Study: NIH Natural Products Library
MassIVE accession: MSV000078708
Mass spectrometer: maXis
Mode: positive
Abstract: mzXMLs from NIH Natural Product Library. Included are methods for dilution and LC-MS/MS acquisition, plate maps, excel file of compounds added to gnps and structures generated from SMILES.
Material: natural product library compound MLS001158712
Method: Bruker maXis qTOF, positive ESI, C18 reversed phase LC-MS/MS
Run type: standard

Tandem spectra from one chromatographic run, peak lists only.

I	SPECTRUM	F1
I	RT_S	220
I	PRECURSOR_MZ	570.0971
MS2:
* 104.0546 -> 46,
* 110.0672 -> 24,
* 112.0746 -> 42,
* 126.0698 -> 30,
* 128.9577 -> 32,
* 142.0685 -> 30,
* 155.0543 -> 26,
* 183.1075 -> 57,
* 187.0901 -> 40,
* 188.0846 -> 29,
* 218.9686 -> 34,
* 235.0860 -> 28,
* 236.0926 -> 25,
* 258.9602 -> 34,
* 274.8420 -> 28,
* 308.1748 -> 100,
* 347.0029 -> 28,
* 366.7170 -> 28,
* 373.8864 -> 28,
* 417.1850 -> 30,
* 439.2292 -> 26,
* 498.9743 -> 30
//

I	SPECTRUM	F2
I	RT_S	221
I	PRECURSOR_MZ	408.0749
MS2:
* 130.1015 -> 7,
* 141.0631 -> 6,
* 142.0758 -> 7,
* 149.8985 -> 6,
* 165.0798 -> 6,
* 166.0734 -> 6,
* 167.0829 -> 8,
* 170.0779 -> 6,
* 171.1177 -> 6,
* 186.0620 -> 6,
* 187.0788 -> 7,
* 213.0885 -> 7,
* 241.0854 -> 100,
* 242.0864 -> 24,
* 255.1034 -> 20,
* 259.7968 -> 7,
* 282.1131 -> 13,
* 283.0977 -> 24,
* 340.1549 -> 44,
* 341.1706 -> 6,
* 347.0844 -> 6,
* 405.2470 -> 6
//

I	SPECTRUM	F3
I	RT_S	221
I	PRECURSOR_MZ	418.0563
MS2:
* 112.0752 -> 72,
* 112.9209 -> 16,
* 113.0835 -> 100,
* 130.0660 -> 25,
* 134.0972 -> 40,
* 161.8938 -> 16,
* 162.0900 -> 30,
* 165.0644 -> 16,
* 178.0838 -> 15,
* 194.1191 -> 34,
* 203.0730 -> 16,
* 208.0551 -> 16,
* 222.1142 -> 50,
* 223.1145 -> 27,
* 239.0682 -> 17,
* 239.1020 -> 18,
* 264.9224 -> 16,
* 265.0866 -> 48,
* 266.0894 -> 22,
* 293.0826 -> 16,
* 341.1702 -> 16,
* 350.1395 -> 54
//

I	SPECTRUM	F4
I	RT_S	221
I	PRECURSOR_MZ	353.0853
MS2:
* 117.0676 -> 23,
* 119.9579 -> 18,
* 130.9269 -> 18,
* 143.0738 -> 29,
* 144.0812 -> 100,
* 145.0861 -> 16,
* 155.0754 -> 15,
* 167.0752 -> 16,
* 170.0967 -> 25,
* 178.0899 -> 29,
* 209.1071 -> 15,
* 219.1482 -> 16,
* 247.0923 -> 15,
* 247.1243 -> 65,
* 248.1097 -> 15,
* 252.1611 -> 16,
* 263.0813 -> 23,
* 265.0971 -> 28,
* 291.1132 -> 25,
* 293.1388 -> 16,
* 324.1609 -> 16,
* 351.1584 -> 25
//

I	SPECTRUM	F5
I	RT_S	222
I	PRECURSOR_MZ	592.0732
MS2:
* 133.9870 -> 71,
* 273.0006 -> 63,
* 280.0799 -> 71,
* 316.9948 -> 64,
* 321.1365 -> 89,
* 323.8743 -> 55,
* 330.1615 -> 68,
* 331.1643 -> 59,
* 349.3908 -> 71,
* 368.9920 -> 68,
* 369.1067 -> 55,
* 412.1715 -> 68,
* 417.2052 -> 88,
* 437.1668 -> 79,
* 439.1832 -> 48,
* 449.0100 -> 43,
* 471.1905 -> 46,
* 491.1583 -> 100,
* 513.9245 -> 59,
* 528.6697 -> 57,
* 563.0518 -> 50,
* 566.1068 -> 54
//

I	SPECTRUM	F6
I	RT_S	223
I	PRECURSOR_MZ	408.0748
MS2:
* 132.8445 -> 6,
* 154.8337 -> 6,
* 167.8272 -> 5,
* 183.0769 -> 6,
* 185.0978 -> 6,
* 195.1175 -> 6,
* 201.2110 -> 5,
* 213.0909 -> 14,
* 221.9382 -> 5,
* 241.0848 -> 100,
* 242.0917 -> 26,
* 243.0977 -> 5,
* 255.0998 -> 17,
* 256.1068 -> 5,
* 281.9849 -> 5,
* 282.1090 -> 33,
* 283.0956 -> 33,
* 284.0995 -> 14,
* 285.0982 -> 6,
* 340.1496 -> 25,
* 340.2366 -> 6,
* 341.1519 -> 9
//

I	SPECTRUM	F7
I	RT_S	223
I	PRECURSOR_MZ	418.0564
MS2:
* 96.8546 -> 12,
* 112.0765 -> 30,
* 113.0824 -> 100,
* 114.0871 -> 24,
* 130.0670 -> 27,
* 134.0999 -> 12,
* 149.0249 -> 12,
* 162.0892 -> 21,
* 164.0992 -> 12,
* 181.1190 -> 12,
* 182.1087 -> 12,
* 201.1799 -> 12,
* 222.1110 -> 41,
* 239.0619 -> 20,
* 265.0001 -> 15,
* 265.0836 -> 88,
* 265.1264 -> 15,
* 266.0973 -> 15,
* 292.0915 -> 12,
* 293.0756 -> 13,
* 350.1376 -> 46,
* 351.1440 -> 47
//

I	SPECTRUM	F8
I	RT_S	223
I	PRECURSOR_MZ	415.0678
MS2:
* 103.0540 -> 16,
* 112.0780 -> 34,
* 113.0832 -> 55,
* 114.0871 -> 14,
* 130.0621 -> 20,
* 131.0658 -> 23,
* 141.0796 -> 17,
* 146.0252 -> 16,
* 147.0643 -> 15,
* 162.0924 -> 24,
* 178.0864 -> 28,
* 184.0958 -> 16,
* 192.1032 -> 14,
* 192.8221 -> 15,
* 194.1135 -> 16,
* 197.0879 -> 15,
* 222.1107 -> 100,
* 237.9247 -> 15,
* 265.0836 -> 58,
* 267.9240 -> 16,
* 339.1838 -> 17,
* 350.1367 -> 52
//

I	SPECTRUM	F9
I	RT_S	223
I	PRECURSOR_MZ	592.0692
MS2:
* 109.0443 -> 88,
* 211.0051 -> 56,
* 212.9291 -> 66,
* 327.1885 -> 74,
* 328.1324 -> 64,
* 329.8508 -> 64,
* 333.2573 -> 70,
* 349.2233 -> 58,
* 363.9626 -> 68,
* 368.0023 -> 74,
* 372.8710 -> 44,
* 399.1917 -> 58,
* 400.9433 -> 80,
* 406.3454 -> 86,
* 463.2104 -> 72,
* 464.8352 -> 70,
* 470.1195 -> 100,
* 470.2058 -> 54,
* 478.2194 -> 72,
* 503.1484 -> 78,
* 585.3221 -> 64,
* 589.7700 -> 70
//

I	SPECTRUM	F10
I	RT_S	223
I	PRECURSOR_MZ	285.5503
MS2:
* 104.0525 -> 36,
* 109.0443 -> 100,
* 110.0505 -> 28,
* 112.0748 -> 55,
* 113.9256 -> 7,
* 121.0984 -> 20,
* 139.0891 -> 32,
* 167.0752 -> 20,
* 172.9790 -> 32,
* 183.1201 -> 30,
* 199.0880 -> 31,
* 200.1340 -> 25,
* 205.1315 -> 39,
* 271.0966 -> 24
//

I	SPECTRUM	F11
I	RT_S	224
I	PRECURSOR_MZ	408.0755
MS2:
* 106.8647 -> 5,
* 129.0660 -> 4,
* 148.8961 -> 6,
* 153.0681 -> 4,
* 155.0889 -> 5,
* 157.1000 -> 5,
* 177.0202 -> 5,
* 182.0791 -> 4,
* 213.0879 -> 12,
* 218.8565 -> 4,
* 241.0029 -> 5,
* 241.0852 -> 100,
* 242.0878 -> 20,
* 243.0891 -> 8,
* 255.1007 -> 28,
* 279.1112 -> 4,
* 279.2775 -> 5,
* 282.1075 -> 19,
* 283.0916 -> 38,
* 284.1045 -> 10,
* 340.1516 -> 47,
* 341.1541 -> 29
//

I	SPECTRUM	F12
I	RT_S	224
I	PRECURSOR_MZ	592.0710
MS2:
* 156.9534 -> 89,
* 191.0989 -> 100,
* 194.9479 -> 93,
* 258.9504 -> 82,
* 288.8574 -> 89,
* 329.1931 -> 100,
* 330.1616 -> 89,
* 341.2284 -> 42,
* 349.1079 -> 33,
* 350.2765 -> 93,
* 402.4430 -> 69,
* 404.1736 -> 87,
* 414.1494 -> 64,
* 424.1935 -> 47,
* 445.2263 -> 49,
* 462.8505 -> 67,
* 475.3683 -> 22,
* 475.4421 -> 40,
* 498.5027 -> 24,
* 505.5260 -> 62,
* 590.4564 -> 31
//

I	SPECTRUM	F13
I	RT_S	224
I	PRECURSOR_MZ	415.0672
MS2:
* 96.0395 -> 17,
* 112.0768 -> 57,
* 113.0820 -> 82,
* 128.9869 -> 17,
* 130.0628 -> 15,
* 147.0754 -> 22,
* 155.0790 -> 18,
* 156.0717 -> 15,
* 162.0904 -> 24,
* 184.0557 -> 21,
* 185.1265 -> 18,
* 192.9052 -> 19,
* 203.1324 -> 22,
* 222.1103 -> 18,
* 237.0934 -> 16,
* 265.0882 -> 100,
* 275.9911 -> 17,
* 310.1645 -> 16,
* 316.3854 -> 16,
* 316.8848 -> 17,
* 350.1383 -> 75,
* 386.4001 -> 20
//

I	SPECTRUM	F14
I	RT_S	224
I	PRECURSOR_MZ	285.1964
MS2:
* 109.0437 -> 100,
* 110.0504 -> 19,
* 112.0757 -> 38,
* 172.0770 -> 18,
* 178.1156 -> 24,
* 179.9824 -> 20,
* 181.0252 -> 31,
* 185.0101 -> 6,
* 194.0402 -> 24,
* 200.1423 -> 23,
* 218.9831 -> 29,
* 241.0940 -> 12,
* 253.0466 -> 20,
* 265.1360 -> 22,
* 270.7263 -> 10,
* 272.3267 -> 7
//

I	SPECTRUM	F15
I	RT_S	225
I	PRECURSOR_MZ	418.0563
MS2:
* 110.9415 -> 9,
* 112.0754 -> 46,
* 113.0841 -> 100,
* 114.0865 -> 31,
* 120.0842 -> 8,
* 158.0848 -> 8,
* 163.0377 -> 8,
* 165.0796 -> 8,
* 191.8065 -> 8,
* 197.0645 -> 8,
* 202.0983 -> 10,
* 209.0962 -> 9,
* 219.0802 -> 8,
* 221.0672 -> 8,
* 236.9156 -> 8,
* 237.0933 -> 13,
* 239.0668 -> 13,
* 265.0848 -> 59,
* 266.0855 -> 33,
* 293.0844 -> 11,
* 350.1412 -> 52,
* 352.1325 -> 11
//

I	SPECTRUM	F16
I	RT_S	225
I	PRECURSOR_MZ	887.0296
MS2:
* 107.9641 -> 14,
* 318.1472 -> 15,
* 351.2082 -> 15,
* 364.0535 -> 16,
* 365.0491 -> 15,
* 368.9495 -> 13,
* 456.1523 -> 25,
* 469.8085 -> 18,
* 470.1120 -> 96,
* 471.1166 -> 35,
* 473.9330 -> 13,
* 474.1106 -> 14,
* 479.8307 -> 19,
* 480.1039 -> 100,
* 481.1024 -> 29,
* 482.0918 -> 31,
* 483.0929 -> 29,
* 503.1703 -> 17,
* 552.8077 -> 14,
* 607.7689 -> 13,
* 611.7152 -> 16,
* 661.9044 -> 15
//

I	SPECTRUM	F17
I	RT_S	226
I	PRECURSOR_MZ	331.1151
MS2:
* 102.9671 -> 62,
* 141.0157 -> 100,
* 186.9452 -> 60,
* 188.1444 -> 81,
* 191.0328 -> 92,
* 199.0678 -> 88,
* 217.9916 -> 90,
* 221.1767 -> 71,
* 227.1991 -> 71,
* 241.1929 -> 77,
* 247.1139 -> 88,
* 248.9758 -> 31,
* 256.8759 -> 52,
* 257.9584 -> 88,
* 290.8768 -> 54
//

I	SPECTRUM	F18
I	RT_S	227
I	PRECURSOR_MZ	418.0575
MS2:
* 95.0570 -> 5,
* 96.0648 -> 5,
* 106.0331 -> 5,
* 112.0758 -> 45,
* 113.0839 -> 100,
* 114.0873 -> 7,
* 149.0224 -> 5,
* 163.0387 -> 7,
* 180.9958 -> 5,
* 209.0874 -> 7,
* 210.9819 -> 5,
* 214.0399 -> 4,
* 237.0902 -> 7,
* 259.9346 -> 4,
* 265.0852 -> 50,
* 266.0865 -> 15,
* 276.9310 -> 5,
* 292.0952 -> 5,
* 293.0736 -> 7,
* 321.0828 -> 5,
* 350.1384 -> 28,
* 351.1430 -> 12
//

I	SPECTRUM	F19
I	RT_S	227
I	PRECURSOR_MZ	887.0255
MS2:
* 242.0282 -> 34,
* 243.0480 -> 34,
* 374.8026 -> 28,
* 398.7659 -> 40,
* 402.0877 -> 40,
* 416.8432 -> 31,
* 420.8145 -> 37,
* 430.1642 -> 28,
* 432.4521 -> 28,
* 454.8569 -> 28,
* 470.1125 -> 100,
* 471.1114 -> 29,
* 472.1122 -> 58,
* 480.0985 -> 87,
* 481.1084 -> 60,
* 501.7296 -> 41,
* 538.7571 -> 28,
* 545.8157 -> 31,
* 624.8992 -> 32,
* 651.6679 -> 31,
* 685.1105 -> 27,
* 757.6473 -> 28
//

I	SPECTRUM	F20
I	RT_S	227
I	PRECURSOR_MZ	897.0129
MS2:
* 107.9683 -> 25,
* 135.0025 -> 27,
* 188.0244 -> 19,
* 214.0340 -> 23,
* 260.0437 -> 20,
* 316.9557 -> 18,
* 351.1674 -> 16,
* 361.2565 -> 21,
* 445.8145 -> 20,
* 474.8304 -> 17,
* 480.0984 -> 100,
* 481.1192 -> 17,
* 482.0914 -> 30,
* 483.0844 -> 29,
* 546.8112 -> 17,
* 570.6805 -> 17,
* 582.7968 -> 20,
* 637.0223 -> 17,
* 680.8143 -> 20,
* 697.2181 -> 18,
* 849.6953 -> 17,
* 849.7939 -> 15
//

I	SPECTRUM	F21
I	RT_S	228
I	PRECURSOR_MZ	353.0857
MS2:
* 107.0479 -> 6,
* 115.0554 -> 5,
* 117.0684 -> 12,
* 131.0726 -> 7,
* 143.0734 -> 9,
* 144.0805 -> 100,
* 145.0838 -> 10,
* 156.0812 -> 9,
* 158.0991 -> 4,
* 168.0821 -> 5,
* 169.0880 -> 5,
* 170.0936 -> 8,
* 178.0872 -> 13,
* 182.0918 -> 7,
* 210.1143 -> 6,
* 218.0980 -> 5,
* 252.1049 -> 7
//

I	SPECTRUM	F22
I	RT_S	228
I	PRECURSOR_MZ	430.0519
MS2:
* 144.0815 -> 67,
* 145.0814 -> 65,
* 162.0888 -> 81,
* 167.0700 -> 65,
* 172.1084 -> 65,
* 181.0467 -> 79,
* 210.1184 -> 74,
* 215.0894 -> 74,
* 234.0723 -> 79,
* 242.0902 -> 63,
* 250.0889 -> 67,
* 252.0978 -> 67,
* 281.0932 -> 63,
* 300.8696 -> 67,
* 337.9094 -> 72,
* 354.1874 -> 61,
* 366.1606 -> 86,
* 377.1297 -> 65,
* 382.1749 -> 68,
* 383.0469 -> 100,
* 399.2037 -> 68,
* 428.2986 -> 77
//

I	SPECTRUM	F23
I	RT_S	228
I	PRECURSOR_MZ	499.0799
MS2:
* 112.0751 -> 67,
* 113.0795 -> 27,
* 142.0647 -> 26,
* 150.0739 -> 42,
* 150.8136 -> 37,
* 162.0457 -> 35,
* 182.0872 -> 40,
* 187.0814 -> 29,
* 187.1032 -> 26,
* 189.0903 -> 25,
* 190.0773 -> 39,
* 220.0093 -> 26,
* 233.0746 -> 27,
* 235.0813 -> 38,
* 237.1389 -> 100,
* 238.1366 -> 40,
* 265.1653 -> 26,
* 319.0142 -> 29,
* 320.1812 -> 35,
* 353.1843 -> 25,
* 370.1779 -> 26,
* 482.3018 -> 26
//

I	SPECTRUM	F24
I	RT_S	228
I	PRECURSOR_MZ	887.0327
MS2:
* 185.0318 -> 19,
* 206.0303 -> 23,
* 206.0561 -> 25,
* 210.1040 -> 18,
* 242.0284 -> 20,
* 243.0480 -> 22,
* 285.0142 -> 18,
* 402.0839 -> 25,
* 420.0352 -> 19,
* 455.1075 -> 26,
* 461.2079 -> 26,
* 470.1170 -> 78,
* 470.1559 -> 22,
* 471.1154 -> 57,
* 472.1064 -> 86,
* 473.1262 -> 21,
* 480.0916 -> 100,
* 482.0958 -> 28,
* 483.1064 -> 46,
* 519.8564 -> 19,
* 636.7311 -> 22,
* 791.7860 -> 19
//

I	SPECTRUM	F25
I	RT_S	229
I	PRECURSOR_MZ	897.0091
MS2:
* 155.0641 -> 28,
* 192.9440 -> 21,
* 206.0332 -> 23,
* 218.0211 -> 25,
* 223.2239 -> 25,
* 242.0345 -> 20,
* 253.7754 -> 21,
* 281.1133 -> 26,
* 308.9985 -> 20,
* 399.1639 -> 26,
* 436.8879 -> 19,
* 479.1207 -> 22,
* 480.0974 -> 100,
* 481.0962 -> 58,
* 482.0951 -> 65,
* 483.0910 -> 25,
* 499.8813 -> 20,
* 522.2324 -> 23,
* 542.9600 -> 22,
* 647.7821 -> 19,
* 737.0490 -> 20,
* 755.3922 -> 22
//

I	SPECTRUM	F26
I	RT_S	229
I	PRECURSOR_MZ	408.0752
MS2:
* 213.0903 -> 10,
* 214.0929 -> 7,
* 241.0848 -> 100,
* 242.0884 -> 17,
* 243.0919 -> 7,
* 255.1001 -> 16,
* 282.1088 -> 16,
* 283.0956 -> 26,
* 284.1018 -> 7,
* 340.1536 -> 46,
* 341.1598 -> 9
//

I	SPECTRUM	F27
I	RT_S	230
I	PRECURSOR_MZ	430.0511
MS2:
* 117.0589 -> 21,
* 144.0802 -> 100,
* 144.0977 -> 23,
* 145.0837 -> 36,
* 146.0635 -> 23,
* 147.0441 -> 22,
* 178.0784 -> 24,
* 180.0999 -> 24,
* 197.0823 -> 28,
* 200.9964 -> 22,
* 206.1103 -> 25,
* 207.0629 -> 23,
* 208.0952 -> 22,
* 217.0935 -> 33,
* 246.1107 -> 25,
* 281.0965 -> 41,
* 293.9331 -> 28,
* 306.8855 -> 25,
* 331.8127 -> 34,
* 353.1864 -> 35,
* 353.2628 -> 22,
* 354.0750 -> 23
//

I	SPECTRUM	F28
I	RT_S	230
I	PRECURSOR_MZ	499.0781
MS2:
* 105.0027 -> 32,
* 109.0422 -> 38,
* 112.0775 -> 73,
* 117.0374 -> 35,
* 121.0787 -> 37,
* 137.0871 -> 37,
* 139.0914 -> 39,
* 170.0700 -> 27,
* 230.9586 -> 43,
* 233.0807 -> 30,
* 235.0935 -> 30,
* 236.1199 -> 36,
* 237.1420 -> 64,
* 238.1503 -> 100,
* 243.0822 -> 28,
* 304.9431 -> 49,
* 321.0181 -> 31,
* 329.2473 -> 37,
* 398.8259 -> 32,
* 415.1181 -> 30,
* 442.2038 -> 39,
* 495.2421 -> 34
//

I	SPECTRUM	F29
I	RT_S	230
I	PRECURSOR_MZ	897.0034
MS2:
* 115.0372 -> 30,
* 188.0299 -> 23,
* 209.2337 -> 29,
* 241.1930 -> 28,
* 267.8132 -> 30,
* 304.1512 -> 26,
* 327.9882 -> 24,
* 394.0904 -> 21,
* 426.2416 -> 19,
* 442.7857 -> 20,
* 459.8624 -> 34,
* 479.9226 -> 23,
* 480.0968 -> 100,
* 480.2191 -> 23,
* 481.0743 -> 27,
* 482.0916 -> 40,
* 495.5787 -> 23,
* 594.7248 -> 26,
* 617.9831 -> 20,
* 662.6935 -> 20,
* 737.0543 -> 19,
* 738.7086 -> 24
//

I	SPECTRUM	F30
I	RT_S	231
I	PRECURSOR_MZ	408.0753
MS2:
* 213.0910 -> 6,
* 241.0854 -> 100,
* 242.0879 -> 21,
* 243.0878 -> 4,
* 255.1016 -> 16,
* 256.1002 -> 4,
* 282.1110 -> 17,
* 283.0944 -> 35,
* 284.0992 -> 9,
* 340.1548 -> 65,
* 341.1581 -> 16
//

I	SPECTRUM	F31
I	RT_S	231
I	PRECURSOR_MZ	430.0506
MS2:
* 108.0862 -> 11,
* 109.0484 -> 11,
* 117.0767 -> 11,
* 129.0706 -> 11,
* 144.0807 -> 100,
* 146.0628 -> 19,
* 156.0794 -> 10,
* 165.0950 -> 11,
* 170.0983 -> 24,
* 210.1158 -> 19,
* 238.7635 -> 10,
* 238.9511 -> 11,
* 246.1263 -> 12,
* 281.0965 -> 11,
* 284.1379 -> 14,
* 291.9336 -> 12,
* 292.9342 -> 10,
* 305.0821 -> 10,
* 321.1567 -> 16,
* 345.2327 -> 11,
* 353.1861 -> 53,
* 354.1858 -> 14
//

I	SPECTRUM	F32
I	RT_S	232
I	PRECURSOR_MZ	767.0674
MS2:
* 144.0798 -> 11,
* 182.9937 -> 8,
* 210.1122 -> 8,
* 221.0673 -> 8,
* 235.0873 -> 8,
* 236.0923 -> 7,
* 249.1337 -> 7,
* 265.0958 -> 13,
* 266.0927 -> 7,
* 270.9064 -> 8,
* 349.1585 -> 9,
* 351.1701 -> 100,
* 352.1745 -> 20,
* 353.1844 -> 27,
* 354.1943 -> 10,
* 413.0858 -> 27,
* 415.1049 -> 10,
* 418.1712 -> 21,
* 419.1718 -> 12,
* 431.0890 -> 7,
* 432.1086 -> 9,
* 544.7514 -> 9
//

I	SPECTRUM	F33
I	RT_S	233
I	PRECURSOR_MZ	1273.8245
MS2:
* 144.0790 -> 12,
* 154.1163 -> 7,
* 161.1045 -> 6,
* 170.0991 -> 6,
* 178.0863 -> 7,
* 179.9664 -> 7,
* 201.7816 -> 8,
* 208.0865 -> 7,
* 228.1752 -> 6,
* 262.8756 -> 9,
* 269.7284 -> 8,
* 280.1396 -> 7,
* 316.9911 -> 7,
* 321.1454 -> 7,
* 329.7639 -> 9,
* 353.1850 -> 100,
* 353.2714 -> 7,
* 354.1891 -> 19,
* 355.1877 -> 8,
* 375.1725 -> 7,
* 493.6930 -> 7,
* 804.4873 -> 6
//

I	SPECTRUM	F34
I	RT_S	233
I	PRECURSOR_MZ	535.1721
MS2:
* 113.0816 -> 9,
* 141.0512 -> 7,
* 144.0810 -> 100,
* 170.0992 -> 23,
* 173.7965 -> 10,
* 178.0927 -> 12,
* 196.0972 -> 8,
* 210.1133 -> 16,
* 222.1102 -> 8,
* 223.2596 -> 7,
* 245.9390 -> 8,
* 264.1356 -> 8,
* 280.9096 -> 8,
* 284.1159 -> 7,
* 321.1561 -> 11,
* 325.1540 -> 8,
* 336.2066 -> 8,
* 352.8252 -> 8,
* 353.1827 -> 100,
* 354.1865 -> 20,
* 354.9135 -> 8,
* 355.1835 -> 17
//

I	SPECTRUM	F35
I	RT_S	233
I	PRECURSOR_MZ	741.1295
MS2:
* 144.0811 -> 44,
* 145.0789 -> 18,
* 178.0996 -> 24,
* 210.1097 -> 25,
* 211.1091 -> 28,
* 222.1161 -> 20,
* 227.2112 -> 21,
* 241.8858 -> 23,
* 335.1746 -> 25,
* 344.1685 -> 18,
* 353.1848 -> 100,
* 354.1960 -> 39,
* 355.1896 -> 25,
* 391.1444 -> 26,
* 403.8616 -> 21,
* 412.8058 -> 29,
* 435.8318 -> 19,
* 455.2135 -> 23,
* 481.1004 -> 18,
* 559.7740 -> 17,
* 594.0065 -> 19,
* 648.7599 -> 18
//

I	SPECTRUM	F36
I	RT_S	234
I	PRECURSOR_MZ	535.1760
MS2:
* 105.8712 -> 14,
* 117.0718 -> 16,
* 143.0733 -> 23,
* 144.0798 -> 79,
* 145.0819 -> 13,
* 146.0659 -> 15,
* 156.0794 -> 15,
* 175.0293 -> 12,
* 178.0827 -> 13,
* 210.1102 -> 23,
* 224.1109 -> 15,
* 225.1370 -> 13,
* 270.1241 -> 15,
* 274.9308 -> 12,
* 277.1264 -> 14,
* 278.1512 -> 12,
* 309.9157 -> 12,
* 319.9349 -> 14,
* 321.1589 -> 17,
* 353.1855 -> 100,
* 354.1897 -> 40,
* 478.8282 -> 13
//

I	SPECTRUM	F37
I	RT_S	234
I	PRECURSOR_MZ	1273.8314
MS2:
* 107.9703 -> 18,
* 133.0257 -> 11,
* 137.1151 -> 13,
* 144.0714 -> 10,
* 199.1244 -> 10,
* 224.8444 -> 14,
* 321.1505 -> 13,
* 323.1331 -> 14,
* 325.1540 -> 11,
* 353.1858 -> 100,
* 353.2590 -> 11,
* 354.1939 -> 17,
* 452.0047 -> 10,
* 800.8401 -> 10,
* 872.6597 -> 12,
* 935.9534 -> 12,
* 955.7236 -> 11,
* 958.8456 -> 14,
* 966.0511 -> 10,
* 982.5883 -> 11,
* 1142.7183 -> 14,
* 1146.8326 -> 14
//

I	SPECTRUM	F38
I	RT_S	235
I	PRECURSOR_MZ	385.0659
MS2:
* 106.0680 -> 22,
* 108.0780 -> 21,
* 130.0631 -> 28,
* 136.0731 -> 25,
* 137.0942 -> 21,
* 144.1002 -> 23,
* 148.0717 -> 23,
* 160.0756 -> 22,
* 162.0920 -> 62,
* 178.0863 -> 93,
* 178.1131 -> 24,
* 190.0852 -> 46,
* 194.1198 -> 29,
* 196.9958 -> 21,
* 199.0042 -> 26,
* 205.0974 -> 21,
* 211.1237 -> 28,
* 217.1053 -> 20,
* 222.1113 -> 100,
* 224.1260 -> 21,
* 324.3186 -> 23,
* 357.1883 -> 23
//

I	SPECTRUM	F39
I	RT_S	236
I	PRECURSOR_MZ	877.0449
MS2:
* 119.8903 -> 23,
* 199.0038 -> 22,
* 240.8286 -> 19,
* 242.0222 -> 20,
* 273.9881 -> 20,
* 342.3399 -> 21,
* 346.0248 -> 18,
* 382.8874 -> 23,
* 453.6780 -> 20,
* 454.1190 -> 23,
* 463.0136 -> 27,
* 464.1063 -> 20,
* 470.1100 -> 81,
* 471.1101 -> 100,
* 472.1137 -> 97,
* 473.1223 -> 20,
* 555.1412 -> 20,
* 605.3727 -> 21,
* 611.8046 -> 22,
* 657.2436 -> 24,
* 739.8563 -> 21,
* 753.0204 -> 20
//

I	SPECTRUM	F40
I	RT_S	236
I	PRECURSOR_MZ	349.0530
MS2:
* 126.8666 -> 15,
* 144.0824 -> 27,
* 149.0663 -> 19,
* 176.0394 -> 14,
* 196.0918 -> 16,
* 197.0992 -> 16,
* 207.0816 -> 16,
* 222.0846 -> 21,
* 222.1133 -> 26,
* 235.0879 -> 50,
* 236.0973 -> 15,
* 237.0983 -> 23,
* 247.1186 -> 32,
* 249.1007 -> 19,
* 249.1368 -> 23,
* 250.0656 -> 15,
* 261.0637 -> 16,
* 263.0800 -> 50,
* 265.0983 -> 100,
* 268.1164 -> 15,
* 317.1336 -> 26,
* 319.1439 -> 31
//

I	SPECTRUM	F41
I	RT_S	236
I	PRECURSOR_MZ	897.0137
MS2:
* 135.0003 -> 18,
* 188.0164 -> 20,
* 335.1312 -> 32,
* 345.4253 -> 18,
* 387.1676 -> 27,
* 397.1626 -> 30,
* 416.4861 -> 19,
* 430.1626 -> 25,
* 430.7242 -> 25,
* 444.7943 -> 26,
* 480.0966 -> 100,
* 481.0988 -> 44,
* 481.9481 -> 19,
* 482.0965 -> 34,
* 483.0965 -> 46,
* 483.8068 -> 23,
* 597.8891 -> 20,
* 620.0335 -> 21,
* 621.8139 -> 29,
* 624.8002 -> 19,
* 761.4162 -> 20,
* 764.9020 -> 18
//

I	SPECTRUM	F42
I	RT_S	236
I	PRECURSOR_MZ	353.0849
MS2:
* 117.0684 -> 8,
* 143.0757 -> 12,
* 144.0805 -> 100,
* 145.0834 -> 9,
* 168.0795 -> 8,
* 207.0936 -> 8,
* 210.1083 -> 11,
* 219.0901 -> 10,
* 234.0833 -> 8,
* 235.0860 -> 13,
* 236.0926 -> 13,
* 237.0919 -> 9,
* 249.1021 -> 9,
* 249.1382 -> 13,
* 263.0830 -> 24,
* 264.0833 -> 16,
* 265.0957 -> 45,
* 266.0965 -> 18,
* 267.1009 -> 11,
* 291.1496 -> 9,
* 319.1461 -> 13,
* 351.1702 -> 37
//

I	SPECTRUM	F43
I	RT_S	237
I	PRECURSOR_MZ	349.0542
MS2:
* 193.8131 -> 13,
* 197.1091 -> 16,
* 206.0864 -> 20,
* 207.0963 -> 13,
* 209.1054 -> 12,
* 235.0867 -> 84,
* 236.0887 -> 13,
* 247.1248 -> 13,
* 249.1351 -> 20,
* 250.0741 -> 24,
* 251.0830 -> 14,
* 261.0675 -> 44,
* 262.0737 -> 13,
* 263.0799 -> 100,
* 264.0807 -> 15,
* 265.0988 -> 92,
* 266.1024 -> 20,
* 277.0984 -> 14,
* 291.1469 -> 15,
* 317.1242 -> 45,
* 318.1274 -> 14,
* 319.1424 -> 23
//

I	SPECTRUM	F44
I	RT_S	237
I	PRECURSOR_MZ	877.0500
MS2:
* 150.8701 -> 19,
* 393.7469 -> 17,
* 429.7746 -> 19,
* 434.7857 -> 17,
* 437.1169 -> 16,
* 448.7697 -> 18,
* 452.1235 -> 19,
* 453.8857 -> 17,
* 470.1117 -> 100,
* 471.0177 -> 14,
* 471.1177 -> 41,
* 472.1153 -> 60,
* 473.1104 -> 30,
* 476.3065 -> 14,
* 482.0922 -> 17,
* 523.9850 -> 15,
* 569.1605 -> 20,
* 575.5359 -> 18,
* 583.0758 -> 16,
* 627.9332 -> 17,
* 689.0549 -> 18,
* 860.8128 -> 22
//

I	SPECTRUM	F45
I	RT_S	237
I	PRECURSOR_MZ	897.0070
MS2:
* 206.0361 -> 42,
* 243.0425 -> 40,
* 260.9111 -> 46,
* 342.1447 -> 38,
* 384.2399 -> 48,
* 407.6544 -> 37,
* 438.3078 -> 43,
* 480.0948 -> 100,
* 481.1120 -> 39,
* 482.0947 -> 76,
* 483.0736 -> 46,
* 492.8712 -> 39,
* 508.7220 -> 54,
* 527.3069 -> 41,
* 578.8208 -> 39,
* 591.1582 -> 38,
* 603.7284 -> 42,
* 616.3123 -> 54,
* 625.2877 -> 42,
* 657.6313 -> 41,
* 695.1443 -> 42,
* 847.6840 -> 40
//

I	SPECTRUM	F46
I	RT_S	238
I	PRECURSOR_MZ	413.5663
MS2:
* 112.0783 -> 42,
* 113.0850 -> 57,
* 128.1587 -> 19,
* 168.0876 -> 18,
* 175.9125 -> 18,
* 183.0122 -> 18,
* 202.0729 -> 23,
* 203.0047 -> 22,
* 210.9790 -> 17,
* 241.0904 -> 100,
* 242.0932 -> 25,
* 243.0873 -> 19,
* 257.0738 -> 18,
* 257.1153 -> 21,
* 264.9805 -> 19,
* 265.0859 -> 60,
* 282.1060 -> 38,
* 283.1035 -> 19,
* 285.1164 -> 22,
* 340.1508 -> 25,
* 343.1702 -> 25,
* 368.8159 -> 19
//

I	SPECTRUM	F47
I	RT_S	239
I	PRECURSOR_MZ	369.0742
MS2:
* 102.1126 -> 36,
* 108.0572 -> 41,
* 112.0702 -> 38,
* 113.0871 -> 38,
* 116.8738 -> 38,
* 130.0660 -> 57,
* 144.0797 -> 33,
* 157.0888 -> 76,
* 167.0571 -> 35,
* 170.0931 -> 34,
* 180.0972 -> 35,
* 183.1091 -> 39,
* 209.1041 -> 43,
* 217.1051 -> 40,
* 219.0744 -> 35,
* 236.1054 -> 38,
* 245.0845 -> 38,
* 289.1348 -> 35,
* 338.1604 -> 54,
* 350.1350 -> 38,
* 351.1655 -> 100,
* 352.1718 -> 43
//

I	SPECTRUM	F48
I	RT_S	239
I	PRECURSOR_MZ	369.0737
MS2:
* 98.9162 -> 31,
* 106.0638 -> 31,
* 113.0880 -> 36,
* 128.0709 -> 35,
* 157.0856 -> 34,
* 165.0695 -> 33,
* 168.0722 -> 39,
* 178.0731 -> 33,
* 184.9830 -> 33,
* 208.1009 -> 34,
* 210.9819 -> 31,
* 229.0751 -> 31,
* 262.0825 -> 39,
* 265.0964 -> 33,
* 277.0867 -> 35,
* 279.1446 -> 33,
* 291.1418 -> 33,
* 323.1797 -> 37,
* 331.0917 -> 31,
* 351.1616 -> 100,
* 352.1548 -> 38,
* 353.1806 -> 32
//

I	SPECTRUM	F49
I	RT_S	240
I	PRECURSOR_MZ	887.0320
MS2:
* 135.0049 -> 32,
* 276.1566 -> 21,
* 289.2906 -> 17,
* 356.8593 -> 29,
* 395.0946 -> 17,
* 441.1121 -> 20,
* 453.1014 -> 17,
* 469.8131 -> 17,
* 470.1136 -> 100,
* 472.1059 -> 47,
* 473.1140 -> 22,
* 477.1145 -> 17,
* 480.0954 -> 38,
* 482.0995 -> 56,
* 483.1024 -> 22,
* 535.7955 -> 27,
* 602.8043 -> 22,
* 608.1226 -> 19,
* 633.6262 -> 18,
* 644.0188 -> 20,
* 678.7803 -> 23,
* 782.0993 -> 19
//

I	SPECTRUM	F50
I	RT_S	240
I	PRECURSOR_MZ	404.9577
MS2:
* 213.0886 -> 9,
* 241.0855 -> 100,
* 255.1016 -> 11,
* 282.1109 -> 21,
* 283.0948 -> 28,
* 340.1534 -> 53
//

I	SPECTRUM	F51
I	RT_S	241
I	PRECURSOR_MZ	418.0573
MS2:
* 112.0751 -> 37,
* 113.0835 -> 100,
* 209.0950 -> 8,
* 239.0717 -> 6,
* 265.0849 -> 67,
* 266.0945 -> 15,
* 267.0950 -> 5,
* 293.0805 -> 8,
* 350.1371 -> 63,
* 351.1407 -> 19
//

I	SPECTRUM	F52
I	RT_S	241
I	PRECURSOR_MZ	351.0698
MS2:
* 130.0674 -> 11,
* 144.0810 -> 16,
* 181.0789 -> 12,
* 192.0769 -> 12,
* 195.0897 -> 23,
* 197.1087 -> 10,
* 209.1060 -> 15,
* 235.0851 -> 45,
* 236.1016 -> 13,
* 237.1021 -> 29,
* 249.0976 -> 13,
* 249.1360 -> 31,
* 250.0642 -> 19,
* 250.1440 -> 13,
* 263.0817 -> 57,
* 264.0807 -> 13,
* 265.0959 -> 100,
* 266.0974 -> 33,
* 281.0934 -> 15,
* 291.1459 -> 13,
* 317.1330 -> 15,
* 319.1419 -> 24
//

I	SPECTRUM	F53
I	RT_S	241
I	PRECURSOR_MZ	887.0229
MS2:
* 172.9973 -> 15,
* 177.0124 -> 13,
* 186.0104 -> 14,
* 188.0224 -> 24,
* 242.0531 -> 13,
* 260.0374 -> 13,
* 328.1505 -> 13,
* 365.8788 -> 15,
* 430.1789 -> 23,
* 439.1790 -> 17,
* 444.3325 -> 14,
* 452.1076 -> 22,
* 470.1129 -> 100,
* 471.1165 -> 44,
* 472.1114 -> 52,
* 473.0978 -> 15,
* 480.0949 -> 92,
* 480.3850 -> 15,
* 481.0996 -> 37,
* 482.0980 -> 48,
* 484.1080 -> 15,
* 544.8399 -> 14
//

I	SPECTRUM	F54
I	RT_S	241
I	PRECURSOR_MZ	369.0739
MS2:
* 106.0659 -> 50,
* 112.0723 -> 49,
* 129.0714 -> 63,
* 130.0621 -> 86,
* 131.0658 -> 44,
* 136.0430 -> 48,
* 142.0479 -> 46,
* 144.0739 -> 45,
* 156.0765 -> 100,
* 158.0975 -> 53,
* 160.0806 -> 59,
* 167.0722 -> 75,
* 191.1650 -> 40,
* 193.0989 -> 41,
* 208.9373 -> 41,
* 209.0812 -> 57,
* 221.1177 -> 45,
* 222.0925 -> 45,
* 265.1005 -> 46,
* 333.1447 -> 48,
* 335.1409 -> 50,
* 352.1733 -> 43
//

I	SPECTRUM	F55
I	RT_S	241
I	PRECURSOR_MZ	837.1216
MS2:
* 292.8968 -> 9,
* 332.8759 -> 6,
* 381.9571 -> 9,
* 383.0002 -> 7,
* 387.0226 -> 9,
* 405.0706 -> 8,
* 407.8995 -> 8,
* 409.1304 -> 6,
* 410.1979 -> 6,
* 420.1984 -> 12,
* 423.2638 -> 6,
* 430.1705 -> 100,
* 430.2367 -> 7,
* 430.8603 -> 8,
* 431.1789 -> 64,
* 432.1818 -> 18,
* 552.1205 -> 6,
* 555.0847 -> 6,
* 675.7401 -> 9,
* 678.0962 -> 7,
* 834.2073 -> 7,
* 834.4373 -> 7
//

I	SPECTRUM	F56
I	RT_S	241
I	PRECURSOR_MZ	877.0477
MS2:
* 201.0332 -> 9,
* 252.8537 -> 10,
* 297.0431 -> 8,
* 310.3855 -> 10,
* 326.9114 -> 9,
* 350.1352 -> 7,
* 360.7424 -> 7,
* 364.0462 -> 7,
* 377.0443 -> 9,
* 402.0855 -> 8,
* 404.0578 -> 8,
* 452.1065 -> 13,
* 454.1104 -> 10,
* 470.0203 -> 7,
* 470.1121 -> 100,
* 471.1164 -> 22,
* 472.1115 -> 47,
* 475.1820 -> 9,
* 567.7462 -> 7,
* 623.2885 -> 8,
* 635.8427 -> 9,
* 732.6951 -> 7
//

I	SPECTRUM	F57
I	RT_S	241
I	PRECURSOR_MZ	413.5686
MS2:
* 112.0744 -> 36,
* 113.0814 -> 100,
* 207.1689 -> 26,
* 215.0924 -> 21,
* 217.9830 -> 24,
* 241.0853 -> 86,
* 242.0877 -> 31,
* 243.0922 -> 48,
* 244.1081 -> 21,
* 255.0967 -> 24,
* 265.0950 -> 29,
* 282.1165 -> 32,
* 283.0981 -> 30,
* 284.0977 -> 27,
* 292.0901 -> 21,
* 340.1495 -> 40,
* 341.1918 -> 22,
* 342.1482 -> 21,
* 344.1634 -> 28,
* 345.4030 -> 22,
* 350.1375 -> 48,
* 363.9399 -> 22
//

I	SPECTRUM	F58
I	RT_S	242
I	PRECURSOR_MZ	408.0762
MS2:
* 213.0907 -> 6,
* 241.0860 -> 100,
* 242.0886 -> 14,
* 255.1009 -> 12,
* 282.1122 -> 15,
* 283.0965 -> 18,
* 340.1544 -> 30,
* 341.1559 -> 7
//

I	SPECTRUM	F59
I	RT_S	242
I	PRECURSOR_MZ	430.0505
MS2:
* 112.0722 -> 67,
* 113.0687 -> 70,
* 120.9144 -> 77,
* 120.9801 -> 58,
* 153.9928 -> 81,
* 176.0708 -> 100,
* 201.0246 -> 68,
* 210.9818 -> 72,
* 212.9783 -> 58,
* 233.0320 -> 81,
* 259.0112 -> 54,
* 281.7976 -> 96,
* 308.8829 -> 56,
* 331.2074 -> 54,
* 347.8594 -> 77,
* 354.2240 -> 47,
* 357.0359 -> 98,
* 359.2279 -> 56,
* 361.2640 -> 68,
* 396.1870 -> 82,
* 399.1995 -> 46,
* 413.1779 -> 58
//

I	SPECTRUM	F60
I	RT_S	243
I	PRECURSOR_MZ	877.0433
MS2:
* 136.0985 -> 18,
* 209.7838 -> 18,
* 221.9589 -> 20,
* 265.0161 -> 21,
* 276.1267 -> 30,
* 316.8953 -> 18,
* 326.9868 -> 19,
* 362.0664 -> 21,
* 374.0515 -> 22,
* 402.0996 -> 16,
* 417.0138 -> 17,
* 419.1788 -> 20,
* 452.1062 -> 16,
* 470.1117 -> 100,
* 471.1104 -> 16,
* 472.1188 -> 61,
* 481.0654 -> 18,
* 488.7789 -> 19,
* 501.8810 -> 20,
* 572.3218 -> 20,
* 621.7189 -> 16,
* 710.7733 -> 16
//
